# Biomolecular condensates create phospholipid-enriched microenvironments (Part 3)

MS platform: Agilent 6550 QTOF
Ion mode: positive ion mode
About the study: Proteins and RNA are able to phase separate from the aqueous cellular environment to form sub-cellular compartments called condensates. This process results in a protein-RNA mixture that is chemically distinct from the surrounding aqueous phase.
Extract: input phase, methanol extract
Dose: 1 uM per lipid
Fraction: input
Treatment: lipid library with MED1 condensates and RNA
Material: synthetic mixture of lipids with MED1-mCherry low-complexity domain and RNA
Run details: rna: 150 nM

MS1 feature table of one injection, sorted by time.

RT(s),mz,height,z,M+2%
1092,287.229,3.5e3,-,-
1092,404.923,3.2e3,-,-
1092,451.168,2.8e3,-,-
1092,259.166,2.8e3,-,-
1093,232.952,7.0e3,-,-
1093,258.949,5.5e3,-,-
1093,278.145,4.5e3,-,-
1093,304.965,4.5e3,-,-
1093,162.941,3.5e3,-,-
1093,141.064,2.8e3,-,-
1093,658.964,2.4e3,-,-
1093,360.906,2.2e3,-,-
1093,179.143,2.1e3,-,-
1093,115.085,2.1e3,-,-
1093,411.358,2.0e3,-,-
1093,377.303,2.0e3,-,-
1094,240.918,6.8e3,-,-
1094,687.132,6.3e3,-,-
1094,281.137,5.1e3,-,-
1094,356.153,4.8e3,-,-
1094,285.241,3.9e3,-,-
1094,305.208,3.4e3,-,-
1094,193.122,2.3e3,-,-
1094,748.482,2.1e3,-,-
1094,227.090,1.9e3,-,-
1094,583.009,1.8e3,-,-
1095,263.199,5.2e3,-,-
1095,256.999,3.3e3,-,-
1095,243.166,2.2e3,-,-
1095,205.045,2.1e3,-,-
1096,316.161,2.0e4,-,-
1096,285.207,1.3e4,-,-
1096,349.233,2.8e3,-,-
1096,157.085,2.1e3,-,-
1096,336.078,2.0e3,-,-
1096,182.970,1.8e3,-,-
1096,435.032,1.6e3,-,-
1097,218.937,2.3e4,-,-
1097,244.934,1.1e4,-,-
1097,287.233,4.6e3,-,-
1097,354.238,3.2e3,-,-
1097,111.090,2.5e3,-,-
1097,301.249,2.3e3,-,-
1097,344.226,2.2e3,-,-
1097,361.162,2.2e3,-,-
1097,300.255,1.9e3,-,-
1098,352.081,1.0e4,-,-
1098,233.078,7.9e3,-,-
1098,387.075,6.8e3,-,-
1098,167.079,6.0e3,-,-
1098,301.213,5.6e3,-,-
1098,261.145,4.0e3,-,-
1098,326.938,2.4e3,-,-
1098,331.260,2.1e3,-,-
1098,430.189,2.1e3,-,-
1098,636.940,2.1e3,-,-
1098,266.182,2.0e3,-,-
1099,301.142,3.6e4,-,-
1099,318.915,3.3e3,-,-
1099,226.187,2.8e3,-,-
1099,275.198,2.3e3,-,-
1100,695.098,1.5e4,-,-
1100,278.148,4.3e3,-,-
1100,275.126,4.1e3,-,-
1100,598.955,3.5e3,-,-
1100,195.065,2.8e3,-,-
1100,198.984,2.8e3,-,-
1100,287.124,2.2e3,-,-
1101,332.185,1.2e4,-,-
1101,386.259,2.9e3,-,-
1101,298.205,2.3e3,-,-
1102,365.135,4.9e3,-,-
1102,295.152,4.7e3,-,-
1102,393.297,4.0e3,-,-
1102,305.245,4.0e3,-,-
1102,711.408,3.9e3,-,-
1102,266.915,2.9e3,-,-
1102,357.237,2.4e3,-,-
1103,331.188,1.4e4,-,-
1103,302.147,7.6e3,-,-
1103,680.422,5.4e3,-,-
1103,185.155,4.1e3,-,-
1103,367.257,3.4e3,-,-
1103,275.165,3.2e3,-,-
1103,363.287,3.1e3,-,-
1103,179.107,2.3e3,-,-
1104,281.173,8.1e3,-,-
1104,291.230,6.7e3,-,-
1104,251.162,4.9e3,-,-
1104,341.241,3.0e3,-,-
1104,148.999,3.0e3,-,-
1104,455.313,2.5e3,-,-
1104,259.162,2.5e3,-,-
1104,331.023,2.3e3,-,-
1104,246.171,2.1e3,-,-
1105,265.142,4.9e3,-,-
1105,211.095,4.4e3,-,-
1105,289.250,4.1e3,-,-
1105,413.191,3.7e3,-,-
1105,371.196,2.5e3,-,-
1105,365.254,2.4e3,-,-
1105,260.164,2.0e3,-,-
1105,401.217,1.9e3,-,-
1106,365.094,1.4e4,-,-
1106,305.172,7.3e3,-,-
1106,223.129,5.3e3,-,-
1106,709.114,5.3e3,-,-
1106,391.210,3.8e3,-,-
1106,292.919,3.4e3,-,-
1106,271.199,3.3e3,-,-
1106,220.934,3.0e3,-,-
1106,201.112,2.8e3,-,-
1106,292.277,2.3e3,-,-
1106,353.170,2.2e3,-,-
1106,211.170,2.1e3,-,-
1106,250.223,2.0e3,-,-
1107,300.165,1.8e4,-,-
1107,289.141,9.7e3,-,-
1107,299.225,7.6e3,-,-
1107,300.885,5.9e3,-,-
1107,313.274,4.0e3,-,-
1107,275.168,3.2e3,-,-
1107,451.316,2.2e3,-,-
1107,155.072,2.2e3,-,-
1108,679.418,1.2e4,-,-
1108,278.903,8.6e3,-,-
1108,359.183,4.6e3,-,-
1108,255.194,4.4e3,-,-
1108,321.166,3.3e3,-,-
1108,319.187,2.3e3,-,-
1109,343.224,7.3e3,-,-
1109,249.145,5.6e3,-,-
1109,229.143,4.3e3,-,-
1109,344.223,3.5e3,-,-
1109,195.067,2.9e3,-,-
1109,397.341,2.4e3,-,-
1109,336.184,2.3e3,-,-
1109,260.192,1.7e3,-,-
1110,321.240,5.8e3,-,-
1110,345.201,3.9e3,-,-
1110,263.163,3.9e3,-,-
1110,361.047,3.1e3,-,-
1110,328.255,2.8e3,-,-
1110,137.096,2.4e3,-,-
1110,420.244,2.0e3,-,-
1111,81.030,1.3e4,-,-
1111,288.157,4.0e3,-,-
1111,141.064,3.1e3,-,-
1111,250.186,3.0e3,-,-
1111,317.942,2.7e3,-,-
1112,248.134,2.0e4,-,-
1112,277.143,1.8e4,-,-
1112,207.100,3.3e3,-,-
1112,109.101,3.2e3,-,-
1112,239.089,2.9e3,-,-
1112,487.303,2.8e3,-,-
1112,280.249,2.2e3,-,-
1112,298.207,2.2e3,-,-
1113,199.178,1.1e4,-,-
1113,419.241,6.7e3,-,-
1113,303.156,4.4e3,-,-
1113,286.208,3.2e3,-,-
1113,554.991,2.5e3,-,-
1113,286.237,2.4e3,-,-
1113,372.316,2.3e3,-,-
1113,115.040,2.3e3,-,-
1113,300.223,2.2e3,-,-
1114,291.157,2.1e4,-,-
1114,363.178,1.3e4,-,-
1114,335.180,1.1e4,-,-
1114,715.489,8.9e3,1,-
1114,365.193,3.5e3,-,-
1114,303.228,3.3e3,-,-
1114,371.196,2.6e3,-,-
1114,319.153,2.3e3,-,-
1114,273.109,2.1e3,-,-
1114,227.090,2.1e3,-,-
1114,183.138,1.8e3,-,-
1115,269.209,1.1e4,-,-
1115,129.102,3.5e3,-,-
1115,748.483,2.4e3,-,-
1115,451.230,2.0e3,-,-
1116,176.139,9.1e3,-,-
1116,299.223,7.0e3,-,-
1116,318.177,4.8e3,-,-
1116,197.080,3.1e3,-,-
1116,385.132,3.0e3,-,-
1116,346.171,2.6e3,-,-
1117,273.178,3.7e3,-,-
1117,366.097,2.4e3,-,-
1117,301.250,2.4e3,-,-
1117,290.146,2.1e3,-,-
1117,115.085,2.1e3,-,-
1118,122.096,7.4e3,-,-
1118,313.199,5.5e3,-,-
1118,270.212,3.0e3,-,-
1119,391.284,4.4e3,-,-
1119,211.132,3.5e3,-,-
1119,181.085,2.9e3,-,-
1119,179.107,2.6e3,-,-
